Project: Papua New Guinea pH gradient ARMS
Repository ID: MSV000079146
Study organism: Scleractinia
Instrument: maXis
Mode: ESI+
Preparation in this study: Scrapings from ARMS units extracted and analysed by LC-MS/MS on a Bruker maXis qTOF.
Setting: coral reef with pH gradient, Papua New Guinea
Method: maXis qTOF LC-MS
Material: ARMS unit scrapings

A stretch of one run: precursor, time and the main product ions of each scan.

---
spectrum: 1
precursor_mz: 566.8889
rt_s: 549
peaks:
  121.103: 133
  158.964: 999
  164.922: 125
  175.148: 118
  225.166: 114
  226.951: 823
  227.955: 106
  228.956: 114
  241.189: 121
  277.181: 114
  283.211: 106
  291.167: 106
  364.290: 161
  537.296: 121

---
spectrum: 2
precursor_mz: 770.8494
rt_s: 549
peaks:
  158.966: 146
  163.107: 149
  171.186: 144
  175.156: 135
  184.070: 171
  226.951: 999
  294.937: 400
  307.224: 144
  362.925: 927
  430.917: 858
  447.909: 171
  521.857: 146
  566.913: 144
  705.237: 155

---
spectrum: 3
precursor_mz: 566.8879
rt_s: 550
peaks:
  120.119: 90
  125.099: 107
  130.082: 75
  158.108: 102
  158.963: 573
  185.129: 77
  226.949: 999
  228.960: 121
  281.127: 85
  310.922: 74
  329.189: 85
  337.832: 80
  381.229: 79
  402.302: 77

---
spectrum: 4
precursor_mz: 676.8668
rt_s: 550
peaks:
  158.962: 251
  187.135: 165
  200.951: 999
  218.917: 177
  330.244: 150
  336.921: 231
  352.888: 137
  404.907: 155
  529.278: 140
  585.256: 145
  611.093: 188
  611.383: 152
  643.263: 259
  675.281: 467

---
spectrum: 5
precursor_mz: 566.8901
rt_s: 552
peaks:
  90.977: 95
  91.977: 78
  129.987: 101
  158.964: 351
  159.998: 91
  196.116: 95
  199.123: 115
  226.951: 999
  293.159: 84
  294.939: 100
  310.929: 84
  381.220: 81
  463.194: 83
  467.194: 92

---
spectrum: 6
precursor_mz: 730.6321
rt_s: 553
peaks:
  90.981: 102
  158.966: 189
  174.932: 107
  200.952: 170
  226.953: 280
  339.168: 117
  339.223: 98
  362.931: 132
  393.297: 999
  394.299: 308
  413.267: 126
  472.897: 104
  530.286: 100
  625.474: 117

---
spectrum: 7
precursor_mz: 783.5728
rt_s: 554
peaks:
  226.949: 90
  362.921: 49
  375.935: 38
  379.932: 40
  393.297: 999
  393.376: 38
  394.303: 350
  395.309: 48
  413.265: 756
  414.271: 74
  415.266: 61
  415.276: 51
  416.273: 39
  781.430: 42

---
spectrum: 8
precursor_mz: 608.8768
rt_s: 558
peaks:
  158.963: 195
  200.952: 779
  209.087: 208
  209.147: 171
  226.952: 267
  268.938: 301
  336.929: 999
  350.035: 161
  362.924: 152
  379.915: 171
  404.919: 754
  405.911: 168
  472.916: 174
  540.891: 140

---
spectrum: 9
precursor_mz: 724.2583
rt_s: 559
peaks:
  158.958: 171
  189.166: 174
  226.949: 301
  385.222: 171
  430.905: 165
  437.202: 177
  451.203: 180
  472.895: 198
  657.372: 192
  683.236: 999
  684.232: 623
  685.237: 656
  686.223: 358
  686.255: 239

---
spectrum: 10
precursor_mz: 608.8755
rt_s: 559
peaks:
  130.985: 119
  158.963: 111
  193.082: 143
  200.951: 999
  200.994: 126
  202.961: 156
  226.953: 219
  268.934: 130
  273.189: 96
  336.930: 278
  490.290: 132
  507.040: 102
  582.863: 167
  606.414: 106

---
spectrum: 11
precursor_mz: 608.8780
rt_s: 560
peaks:
  129.992: 78
  137.056: 74
  147.122: 83
  158.962: 73
  200.951: 999
  202.953: 134
  226.953: 74
  265.967: 96
  268.948: 109
  336.919: 91
  338.927: 78
  397.228: 83
  475.317: 73
  607.301: 73

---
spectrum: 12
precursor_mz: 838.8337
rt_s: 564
peaks:
  158.962: 134
  226.951: 923
  227.956: 281
  362.930: 590
  378.897: 103
  393.291: 107
  430.915: 999
  431.913: 193
  498.897: 508
  514.281: 113
  566.889: 201
  623.246: 105
  705.265: 168
  769.481: 105

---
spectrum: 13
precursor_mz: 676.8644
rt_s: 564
peaks:
  158.965: 119
  200.952: 999
  226.952: 275
  243.947: 135
  258.935: 106
  268.978: 137
  336.925: 252
  356.231: 119
  363.928: 119
  401.927: 169
  403.880: 125
  404.913: 181
  434.899: 112
  606.394: 123

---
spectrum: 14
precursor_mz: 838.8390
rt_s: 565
peaks:
  158.962: 172
  173.078: 117
  226.950: 946
  228.953: 148
  259.903: 134
  362.926: 615
  430.913: 999
  432.934: 157
  472.912: 162
  498.901: 286
  566.902: 289
  567.901: 117
  634.911: 191
  769.479: 465

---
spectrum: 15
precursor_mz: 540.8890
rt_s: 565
peaks:
  129.992: 146
  158.967: 237
  177.126: 103
  184.074: 93
  200.950: 999
  201.953: 70
  226.948: 355
  227.945: 76
  268.293: 55
  300.314: 63
  310.922: 78
  340.086: 108
  521.582: 68
  539.214: 76

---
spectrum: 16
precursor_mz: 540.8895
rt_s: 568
peaks:
  158.964: 167
  200.951: 999
  201.954: 141
  226.952: 108
  243.941: 132
  270.986: 115
  295.157: 151
  313.856: 130
  375.928: 115
  404.913: 132
  440.379: 111
  474.243: 146
  499.371: 113
  538.296: 165

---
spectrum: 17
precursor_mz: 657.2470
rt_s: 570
peaks:
  226.949: 252
  234.900: 148
  285.149: 191
  362.938: 161
  399.214: 145
  430.915: 189
  434.886: 158
  579.216: 155
  608.209: 158
  639.239: 999
  640.237: 574
  641.237: 293
  642.237: 148
  657.240: 428

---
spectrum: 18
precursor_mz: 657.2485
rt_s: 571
peaks:
  158.963: 331
  226.949: 322
  243.940: 189
  579.218: 281
  581.214: 269
  582.222: 216
  607.210: 421
  608.208: 244
  609.207: 359
  639.239: 983
  640.236: 612
  641.237: 804
  642.240: 303
  657.249: 999

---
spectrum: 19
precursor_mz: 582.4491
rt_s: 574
peaks:
  107.954: 85
  158.961: 185
  177.167: 119
  200.951: 89
  226.951: 144
  239.964: 173
  242.934: 107
  243.936: 287
  280.161: 112
  308.884: 110
  401.944: 91
  564.442: 89
  580.388: 89
  582.451: 999

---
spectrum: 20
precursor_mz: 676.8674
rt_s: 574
peaks:
  158.966: 130
  200.951: 329
  226.952: 243
  316.196: 151
  336.927: 999
  362.932: 142
  401.934: 197
  404.916: 651
  431.914: 120
  472.901: 855
  503.030: 137
  542.952: 118
  579.909: 122
  579.952: 125

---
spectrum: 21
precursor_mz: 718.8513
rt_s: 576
peaks:
  200.951: 199
  226.952: 999
  243.938: 209
  362.927: 334
  379.913: 267
  404.900: 186
  446.889: 304
  514.884: 196
  515.238: 196
  515.890: 189
  519.384: 189
  540.898: 186
  596.914: 186
  608.886: 226

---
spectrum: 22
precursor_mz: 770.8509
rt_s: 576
peaks:
  158.964: 185
  226.952: 999
  294.866: 143
  294.936: 283
  315.116: 123
  353.255: 119
  362.923: 848
  430.915: 854
  431.875: 135
  431.915: 119
  566.893: 139
  566.924: 125
  567.901: 129
  637.304: 115

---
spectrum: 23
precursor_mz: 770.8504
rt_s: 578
peaks:
  158.963: 84
  200.951: 81
  226.950: 999
  227.955: 86
  294.937: 216
  362.928: 507
  395.145: 84
  402.234: 81
  425.287: 100
  430.911: 339
  498.894: 86
  499.895: 105
  637.280: 92
  643.183: 91

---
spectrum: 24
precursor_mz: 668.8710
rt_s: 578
peaks:
  158.964: 364
  226.953: 999
  283.126: 141
  294.933: 144
  309.233: 153
  326.900: 167
  327.224: 165
  362.919: 150
  404.933: 144
  430.914: 382
  462.862: 185
  567.882: 159
  600.274: 156
  634.856: 141

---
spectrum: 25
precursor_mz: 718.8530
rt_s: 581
peaks:
  158.956: 160
  159.960: 154
  174.955: 284
  226.951: 999
  242.922: 166
  243.025: 154
  265.968: 178
  327.142: 172
  336.928: 217
  362.949: 175
  378.921: 263
  380.930: 163
  446.909: 326
  514.888: 184

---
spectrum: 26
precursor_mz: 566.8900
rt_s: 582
peaks:
  158.963: 482
  158.993: 38
  159.967: 40
  226.952: 999
  228.958: 38
  268.020: 47
  283.251: 38
  294.934: 54
  302.212: 43
  362.927: 49
  363.256: 39
  430.936: 72
  432.381: 41
  515.321: 48

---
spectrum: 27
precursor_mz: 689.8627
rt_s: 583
peaks:
  216.914: 144
  226.953: 999
  259.907: 184
  265.965: 154
  294.938: 138
  336.922: 347
  362.928: 214
  420.895: 263
  421.900: 190
  430.913: 203
  486.930: 141
  488.868: 138
  669.209: 138
  687.475: 162

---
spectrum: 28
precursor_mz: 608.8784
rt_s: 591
peaks:
  158.964: 212
  200.952: 999
  201.966: 111
  226.951: 211
  265.961: 228
  266.973: 81
  268.927: 146
  336.840: 87
  336.931: 108
  362.925: 115
  378.926: 94
  379.922: 108
  447.935: 86
  570.464: 105

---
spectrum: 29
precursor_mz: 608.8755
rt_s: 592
peaks:
  135.000: 93
  158.965: 163
  200.950: 999
  201.959: 85
  202.952: 90
  226.950: 294
  228.949: 87
  242.921: 82
  265.961: 93
  334.132: 86
  336.923: 172
  406.234: 90
  540.322: 90
  607.334: 83

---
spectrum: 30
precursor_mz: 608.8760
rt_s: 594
peaks:
  129.988: 188
  158.964: 457
  200.951: 999
  201.952: 203
  226.949: 506
  265.962: 137
  321.253: 124
  336.147: 130
  336.928: 211
  362.934: 113
  440.306: 117
  447.891: 132
  531.270: 152
  605.398: 113

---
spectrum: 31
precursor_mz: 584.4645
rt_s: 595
peaks:
  107.966: 196
  158.966: 519
  175.037: 196
  191.159: 206
  192.922: 172
  200.952: 319
  202.860: 192
  226.947: 903
  227.955: 172
  244.921: 182
  265.131: 179
  336.937: 161
  379.909: 179
  584.465: 999

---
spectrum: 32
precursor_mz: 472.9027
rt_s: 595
peaks:
  135.002: 473
  137.005: 428
  175.944: 401
  200.951: 999
  212.139: 633
  228.950: 366
  267.050: 455
  287.062: 535
  332.245: 482
  336.919: 384
  387.300: 437
  407.271: 455
  417.159: 490
  471.348: 526

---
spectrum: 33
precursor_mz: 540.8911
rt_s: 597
peaks:
  107.969: 86
  129.984: 148
  134.993: 69
  158.963: 88
  200.951: 999
  201.963: 85
  226.953: 175
  266.995: 118
  282.274: 70
  301.213: 72
  310.927: 64
  320.870: 73
  538.781: 70
  539.331: 70

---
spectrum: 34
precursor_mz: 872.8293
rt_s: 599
peaks:
  49.903: 169
  90.978: 145
  158.963: 148
  226.952: 999
  226.989: 195
  311.943: 164
  427.241: 135
  431.925: 161
  499.889: 132
  514.871: 156
  601.180: 140
  608.883: 132
  719.875: 291
  770.870: 148

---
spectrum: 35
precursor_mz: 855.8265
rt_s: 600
peaks:
  90.974: 174
  226.952: 999
  242.927: 183
  352.909: 174
  362.934: 300
  430.913: 292
  446.906: 245
  514.901: 357
  515.891: 527
  583.900: 209
  636.943: 200
  702.869: 180
  722.566: 183
  793.464: 183

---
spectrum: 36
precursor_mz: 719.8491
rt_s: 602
peaks:
  134.996: 158
  226.950: 999
  239.959: 158
  242.929: 180
  243.943: 229
  265.971: 180
  299.052: 180
  310.926: 360
  362.927: 210
  378.913: 287
  404.919: 227
  488.892: 164
  566.891: 191
  598.841: 194

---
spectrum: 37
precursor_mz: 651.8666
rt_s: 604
peaks:
  106.949: 122
  158.962: 364
  226.953: 999
  243.938: 129
  255.948: 125
  294.946: 146
  336.929: 143
  338.932: 150
  354.885: 141
  378.917: 122
  379.895: 167
  390.873: 122
  404.920: 125
  430.897: 141

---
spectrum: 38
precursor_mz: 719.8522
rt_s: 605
peaks:
  158.964: 411
  205.123: 160
  226.951: 999
  242.927: 192
  243.935: 342
  310.930: 203
  362.926: 329
  363.918: 184
  377.939: 155
  378.927: 417
  545.335: 190
  654.328: 160
  667.868: 155
  717.703: 208

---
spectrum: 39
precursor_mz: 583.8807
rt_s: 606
peaks:
  106.954: 169
  107.965: 175
  177.047: 172
  226.951: 999
  242.931: 254
  243.942: 313
  265.963: 222
  310.917: 182
  311.925: 175
  336.931: 179
  362.927: 470
  378.913: 335
  379.924: 247
  420.881: 179

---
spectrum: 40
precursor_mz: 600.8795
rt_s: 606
peaks:
  90.976: 170
  158.963: 482
  200.953: 132
  216.068: 137
  226.950: 999
  243.932: 132
  294.930: 132
  301.199: 135
  362.929: 774
  397.912: 190
  430.917: 260
  430.991: 155
  463.191: 145
  498.903: 140

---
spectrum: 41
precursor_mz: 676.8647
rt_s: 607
peaks:
  200.954: 469
  226.954: 393
  265.958: 201
  318.279: 182
  336.927: 999
  362.929: 393
  404.913: 428
  405.931: 271
  430.901: 166
  435.252: 175
  472.902: 252
  538.083: 188
  540.894: 559
  543.053: 169

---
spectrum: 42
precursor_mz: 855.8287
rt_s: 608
peaks:
  158.968: 326
  226.949: 999
  242.925: 167
  265.954: 150
  310.921: 196
  378.897: 369
  437.189: 162
  446.902: 403
  447.907: 366
  465.219: 150
  514.901: 298
  538.004: 159
  580.756: 165
  804.745: 156

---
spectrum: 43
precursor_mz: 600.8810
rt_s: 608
peaks:
  95.128: 167
  200.962: 191
  226.948: 999
  226.977: 165
  338.169: 153
  362.921: 329
  367.009: 141
  379.913: 167
  430.912: 552
  498.901: 335
  521.310: 165
  522.324: 159
  566.868: 332
  598.490: 439

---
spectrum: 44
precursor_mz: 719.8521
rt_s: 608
peaks:
  158.965: 218
  159.968: 162
  226.949: 999
  242.922: 271
  243.948: 301
  294.936: 327
  310.929: 257
  362.927: 667
  363.933: 162
  367.227: 181
  378.940: 165
  379.919: 198
  404.912: 170
  586.478: 293

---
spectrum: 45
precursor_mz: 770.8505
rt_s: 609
peaks:
  158.963: 120
  200.958: 104
  226.950: 999
  294.939: 254
  325.175: 57
  352.891: 60
  362.925: 650
  363.931: 71
  387.220: 55
  430.913: 540
  499.910: 69
  566.888: 77
  625.856: 57
  705.355: 53

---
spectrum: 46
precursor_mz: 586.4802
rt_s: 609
peaks:
  158.959: 138
  163.109: 63
  174.937: 47
  200.947: 71
  226.947: 334
  270.986: 56
  288.178: 48
  333.089: 47
  362.918: 82
  378.935: 52
  389.271: 57
  555.355: 55
  584.877: 58
  586.480: 999

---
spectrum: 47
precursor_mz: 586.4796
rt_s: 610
peaks:
  158.917: 78
  158.965: 204
  200.947: 268
  226.950: 280
  249.140: 67
  332.261: 78
  335.195: 69
  336.922: 141
  337.937: 71
  346.260: 82
  408.890: 69
  498.915: 82
  554.928: 76
  586.479: 999

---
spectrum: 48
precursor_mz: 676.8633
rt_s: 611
peaks:
  158.957: 327
  200.953: 643
  226.950: 692
  227.954: 256
  265.962: 423
  336.924: 999
  362.913: 394
  401.947: 240
  404.916: 852
  409.160: 208
  430.917: 195
  472.896: 592
  540.902: 221
  582.866: 237

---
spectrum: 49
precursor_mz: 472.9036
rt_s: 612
peaks:
  158.962: 546
  195.063: 224
  197.982: 239
  199.983: 185
  200.946: 999
  203.134: 297
  226.945: 185
  242.977: 292
  277.179: 244
  288.891: 205
  334.670: 268
  345.305: 214
  469.696: 214
  471.328: 341

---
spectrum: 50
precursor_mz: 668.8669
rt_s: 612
peaks:
  158.964: 317
  226.947: 999
  294.928: 371
  302.092: 179
  362.926: 569
  363.929: 182
  430.910: 339
  432.924: 179
  451.387: 176
  498.912: 232
  566.875: 217
  598.472: 292
  599.477: 239
  666.553: 232

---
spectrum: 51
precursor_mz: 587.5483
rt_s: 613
peaks:
  164.918: 73
  199.992: 77
  200.951: 128
  226.951: 436
  227.955: 79
  243.927: 65
  298.922: 67
  336.926: 69
  395.171: 77
  404.904: 73
  416.287: 69
  471.194: 67
  584.632: 67
  587.547: 999

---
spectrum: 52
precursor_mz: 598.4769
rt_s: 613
peaks:
  158.962: 251
  200.952: 163
  226.950: 412
  227.954: 141
  255.134: 120
  261.191: 125
  317.224: 134
  320.867: 149
  411.094: 125
  421.905: 175
  430.913: 204
  500.881: 127
  595.517: 127
  598.477: 999

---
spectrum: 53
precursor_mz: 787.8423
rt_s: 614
peaks:
  158.960: 220
  226.948: 999
  228.958: 133
  265.107: 133
  310.937: 140
  362.926: 167
  378.905: 195
  379.917: 170
  404.909: 144
  447.910: 133
  469.321: 133
  566.874: 179
  582.867: 135
  651.305: 172

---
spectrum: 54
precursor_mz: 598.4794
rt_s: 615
peaks:
  158.965: 563
  177.052: 165
  189.011: 145
  200.953: 377
  216.918: 147
  226.948: 999
  228.950: 157
  267.954: 163
  328.894: 214
  341.063: 147
  430.905: 181
  571.769: 199
  595.447: 155
  598.480: 779

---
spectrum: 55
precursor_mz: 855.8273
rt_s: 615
peaks:
  158.964: 231
  226.950: 999
  243.939: 218
  294.938: 148
  336.925: 223
  362.926: 345
  401.939: 187
  430.912: 459
  446.904: 179
  516.889: 145
  570.438: 143
  651.287: 150
  702.875: 158
  802.861: 153

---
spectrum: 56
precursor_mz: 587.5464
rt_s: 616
peaks:
  129.988: 156
  158.966: 75
  197.978: 64
  200.949: 102
  226.952: 171
  230.943: 59
  294.941: 58
  335.975: 63
  336.929: 114
  369.000: 63
  404.911: 60
  431.931: 58
  497.480: 65
  587.554: 999

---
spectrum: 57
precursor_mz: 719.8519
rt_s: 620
peaks:
  104.072: 160
  158.962: 286
  170.111: 141
  216.918: 138
  226.951: 999
  242.929: 381
  265.968: 236
  294.937: 229
  301.923: 145
  336.925: 229
  362.927: 205
  394.903: 143
  575.067: 157
  577.040: 169

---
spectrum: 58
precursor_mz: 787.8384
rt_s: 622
peaks:
  226.954: 999
  242.957: 124
  294.944: 225
  307.312: 119
  362.929: 213
  379.924: 122
  393.295: 239
  401.940: 129
  403.250: 138
  430.917: 218
  447.905: 145
  537.906: 122
  608.891: 126
  785.632: 129

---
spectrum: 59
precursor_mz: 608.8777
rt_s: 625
peaks:
  135.002: 182
  200.953: 740
  226.950: 393
  265.965: 196
  268.962: 176
  336.928: 999
  337.931: 307
  391.914: 176
  401.943: 171
  404.921: 518
  446.876: 174
  447.902: 219
  463.253: 196
  472.905: 253

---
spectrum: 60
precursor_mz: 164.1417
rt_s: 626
peaks:
  94.071: 64
  107.072: 149
  116.063: 71
  120.080: 132
  121.090: 191
  123.090: 107
  134.095: 411
  135.101: 999
  136.107: 168
  148.111: 152
  149.119: 225
  150.108: 68
  150.127: 61
  164.145: 92

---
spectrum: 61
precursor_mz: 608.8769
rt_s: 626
peaks:
  129.988: 113
  158.961: 225
  200.949: 999
  200.999: 118
  226.949: 410
  242.923: 161
  265.979: 92
  270.965: 104
  272.997: 108
  283.322: 91
  296.319: 94
  336.926: 224
  362.068: 91
  430.224: 101

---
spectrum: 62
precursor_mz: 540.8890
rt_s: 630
peaks:
  129.988: 208
  132.988: 107
  158.960: 101
  182.890: 90
  200.952: 999
  226.955: 226
  226.999: 118
  265.967: 99
  283.286: 101
  443.918: 94
  499.280: 109
  506.309: 97
  514.903: 94
  537.620: 92

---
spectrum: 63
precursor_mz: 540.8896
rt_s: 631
peaks:
  129.985: 143
  135.004: 159
  142.936: 123
  158.967: 137
  200.950: 999
  200.988: 116
  226.949: 232
  243.939: 137
  244.990: 139
  261.109: 96
  310.934: 123
  322.122: 125
  333.956: 109
  366.911: 91

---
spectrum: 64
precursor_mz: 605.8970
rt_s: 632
peaks:
  158.967: 159
  164.928: 162
  197.975: 260
  200.952: 999
  226.950: 316
  227.951: 175
  243.938: 159
  265.963: 375
  302.980: 151
  334.305: 167
  336.932: 260
  373.278: 175
  378.913: 197
  437.869: 146

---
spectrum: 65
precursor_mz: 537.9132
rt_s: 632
peaks:
  106.948: 128
  129.987: 369
  158.963: 170
  197.974: 161
  198.998: 146
  200.950: 999
  226.951: 170
  255.057: 164
  262.261: 128
  265.962: 464
  266.991: 164
  269.028: 152
  299.919: 143
  536.333: 256

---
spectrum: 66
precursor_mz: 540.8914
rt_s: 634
peaks:
  129.985: 254
  158.964: 261
  200.951: 999
  226.949: 238
  239.955: 104
  244.934: 98
  249.931: 127
  267.103: 107
  336.929: 118
  442.216: 116
  474.327: 111
  495.303: 104
  507.311: 116
  539.362: 164

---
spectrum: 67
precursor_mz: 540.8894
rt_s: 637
peaks:
  129.988: 288
  134.997: 196
  158.964: 383
  173.073: 199
  197.977: 262
  200.952: 999
  200.990: 167
  201.951: 161
  226.949: 553
  265.955: 216
  267.069: 176
  386.853: 158
  474.312: 233
  539.335: 207

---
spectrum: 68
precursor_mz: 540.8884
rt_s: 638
peaks:
  129.986: 279
  132.991: 162
  158.964: 285
  197.980: 128
  200.951: 999
  201.951: 159
  202.956: 195
  226.949: 644
  228.963: 131
  282.273: 131
  294.928: 131
  335.191: 198
  436.895: 131
  503.333: 167

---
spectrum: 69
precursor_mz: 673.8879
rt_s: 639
peaks:
  200.951: 999
  221.970: 146
  226.951: 495
  242.926: 149
  265.965: 447
  294.931: 141
  336.932: 623
  362.924: 328
  378.921: 171
  404.918: 219
  436.878: 141
  437.207: 135
  598.857: 146
  671.455: 141

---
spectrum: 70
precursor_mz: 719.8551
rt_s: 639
peaks:
  158.963: 543
  226.950: 999
  242.925: 364
  244.934: 179
  265.966: 221
  311.925: 264
  327.214: 208
  347.181: 195
  362.930: 390
  379.945: 195
  469.919: 189
  514.893: 182
  650.472: 299
  654.422: 192

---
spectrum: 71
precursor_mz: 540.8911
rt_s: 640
peaks:
  106.949: 122
  129.993: 214
  170.031: 116
  171.037: 154
  174.953: 161
  200.951: 999
  208.939: 137
  226.950: 249
  242.935: 137
  266.955: 118
  347.158: 120
  364.790: 120
  497.194: 116
  539.359: 208

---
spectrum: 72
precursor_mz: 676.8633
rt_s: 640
peaks:
  106.952: 182
  200.953: 445
  226.951: 274
  242.920: 271
  265.957: 179
  294.936: 283
  336.927: 999
  337.010: 176
  385.918: 176
  404.917: 517
  405.912: 269
  470.919: 196
  472.902: 768
  540.883: 240

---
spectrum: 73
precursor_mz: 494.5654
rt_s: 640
peaks:
  145.063: 93
  158.966: 81
  184.880: 69
  216.931: 79
  218.920: 70
  226.979: 65
  238.135: 73
  240.046: 76
  357.152: 65
  381.260: 82
  384.707: 65
  385.180: 72
  492.289: 70
  494.565: 999

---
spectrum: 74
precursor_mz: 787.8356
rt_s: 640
peaks:
  158.965: 176
  200.957: 202
  226.949: 999
  242.924: 204
  243.936: 148
  278.179: 166
  294.932: 238
  312.908: 146
  336.921: 133
  362.923: 388
  379.919: 197
  424.184: 143
  430.919: 189
  467.277: 148

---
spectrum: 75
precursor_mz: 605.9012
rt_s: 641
peaks:
  129.987: 110
  142.954: 149
  158.961: 192
  200.949: 999
  216.920: 105
  226.955: 439
  265.958: 432
  270.980: 116
  333.941: 141
  336.922: 188
  340.038: 112
  352.261: 114
  365.170: 112
  603.512: 105

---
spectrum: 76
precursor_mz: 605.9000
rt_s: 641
peaks:
  158.965: 331
  197.975: 214
  198.966: 129
  200.951: 999
  226.954: 345
  250.156: 125
  265.961: 510
  268.933: 147
  317.917: 120
  336.927: 369
  362.926: 171
  471.187: 125
  472.891: 145
  603.399: 122

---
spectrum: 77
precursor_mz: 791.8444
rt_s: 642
peaks:
  226.953: 999
  242.936: 162
  270.983: 145
  294.938: 228
  336.939: 145
  364.934: 145
  379.928: 165
  380.906: 159
  401.950: 236
  430.913: 252
  432.917: 148
  436.869: 154
  702.921: 192
  744.860: 263

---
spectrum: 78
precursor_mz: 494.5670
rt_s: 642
peaks:
  128.140: 169
  135.007: 134
  147.038: 131
  154.901: 163
  158.966: 221
  226.950: 146
  253.124: 151
  254.282: 213
  291.118: 172
  380.203: 131
  411.208: 151
  483.299: 157
  492.288: 128
  494.565: 999

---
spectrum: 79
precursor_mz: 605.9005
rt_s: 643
peaks:
  158.962: 136
  177.084: 153
  197.968: 240
  200.950: 717
  218.920: 132
  226.951: 999
  265.961: 513
  268.955: 155
  289.836: 174
  294.944: 136
  306.955: 129
  336.925: 219
  405.029: 136
  430.920: 157

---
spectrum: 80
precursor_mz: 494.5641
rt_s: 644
peaks:
  158.964: 232
  184.885: 76
  197.971: 91
  226.952: 65
  230.060: 81
  265.075: 101
  270.301: 78
  307.140: 88
  357.155: 73
  390.305: 98
  453.259: 75
  472.821: 98
  491.397: 110
  494.567: 999

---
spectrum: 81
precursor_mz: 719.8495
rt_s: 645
peaks:
  158.966: 358
  226.950: 999
  235.085: 157
  243.932: 414
  268.955: 245
  270.976: 250
  311.926: 250
  325.150: 163
  362.923: 367
  379.907: 186
  401.933: 169
  404.910: 256
  430.917: 315
  649.486: 169

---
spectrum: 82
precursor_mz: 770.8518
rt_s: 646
peaks:
  158.963: 90
  226.950: 999
  227.953: 77
  294.935: 185
  362.923: 681
  362.981: 43
  363.925: 67
  430.911: 291
  498.898: 102
  566.870: 80
  634.698: 41
  634.872: 68
  702.876: 56
  767.728: 63

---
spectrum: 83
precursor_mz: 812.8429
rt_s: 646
peaks:
  150.125: 999
  158.960: 266
  226.949: 655
  265.965: 205
  430.925: 240
  469.932: 183
  472.892: 199
  537.932: 190
  540.883: 202
  608.875: 291
  673.897: 180
  678.306: 237
  768.958: 190
  810.679: 183

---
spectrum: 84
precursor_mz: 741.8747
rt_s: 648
peaks:
  158.961: 376
  167.065: 226
  197.979: 212
  200.951: 999
  226.955: 756
  243.934: 202
  265.960: 852
  297.952: 222
  336.928: 698
  339.190: 209
  402.948: 212
  404.908: 356
  430.911: 263
  472.912: 236

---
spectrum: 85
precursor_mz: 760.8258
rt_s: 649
peaks:
  216.921: 199
  226.951: 999
  281.930: 185
  294.941: 328
  323.002: 193
  336.928: 179
  352.901: 268
  404.923: 309
  420.889: 235
  421.876: 243
  472.892: 235
  488.880: 248
  685.349: 182
  691.547: 179

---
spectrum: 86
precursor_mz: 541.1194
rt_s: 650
peaks:
  105.030: 111
  131.985: 111
  158.963: 128
  184.886: 122
  200.951: 867
  205.117: 111
  226.947: 118
  230.925: 136
  243.944: 111
  245.080: 118
  265.965: 193
  270.975: 153
  334.960: 145
  541.123: 999

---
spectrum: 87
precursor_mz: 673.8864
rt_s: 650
peaks:
  158.962: 361
  163.036: 171
  200.951: 730
  226.951: 999
  243.949: 151
  265.961: 547
  268.941: 225
  294.944: 169
  336.025: 139
  336.930: 305
  376.960: 127
  643.392: 186
  658.375: 151
  671.580: 130

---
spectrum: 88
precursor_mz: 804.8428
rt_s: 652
peaks:
  158.964: 670
  226.950: 999
  362.924: 455
  430.917: 664
  432.078: 165
  498.906: 191
  566.903: 215
  602.203: 165
  634.872: 338
  662.440: 165
  666.843: 230
  702.866: 395
  770.858: 197
  804.842: 194

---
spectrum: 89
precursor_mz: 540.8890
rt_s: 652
peaks:
  90.978: 311
  129.987: 261
  132.175: 161
  135.004: 177
  158.967: 396
  198.950: 173
  200.951: 999
  226.949: 223
  242.941: 200
  243.941: 181
  255.931: 200
  265.966: 204
  267.053: 200
  502.497: 250

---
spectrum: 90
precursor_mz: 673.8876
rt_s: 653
peaks:
  136.114: 152
  158.959: 162
  197.980: 179
  200.951: 429
  226.951: 999
  265.961: 429
  268.962: 139
  336.919: 333
  362.938: 141
  362.987: 147
  401.940: 117
  404.914: 184
  469.931: 162
  592.852: 117

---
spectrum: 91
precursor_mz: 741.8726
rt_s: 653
peaks:
  200.954: 549
  226.949: 946
  227.946: 321
  235.144: 194
  265.962: 999
  294.941: 446
  334.958: 222
  336.928: 837
  362.921: 347
  401.938: 234
  404.915: 206
  434.904: 215
  469.914: 215
  472.900: 237
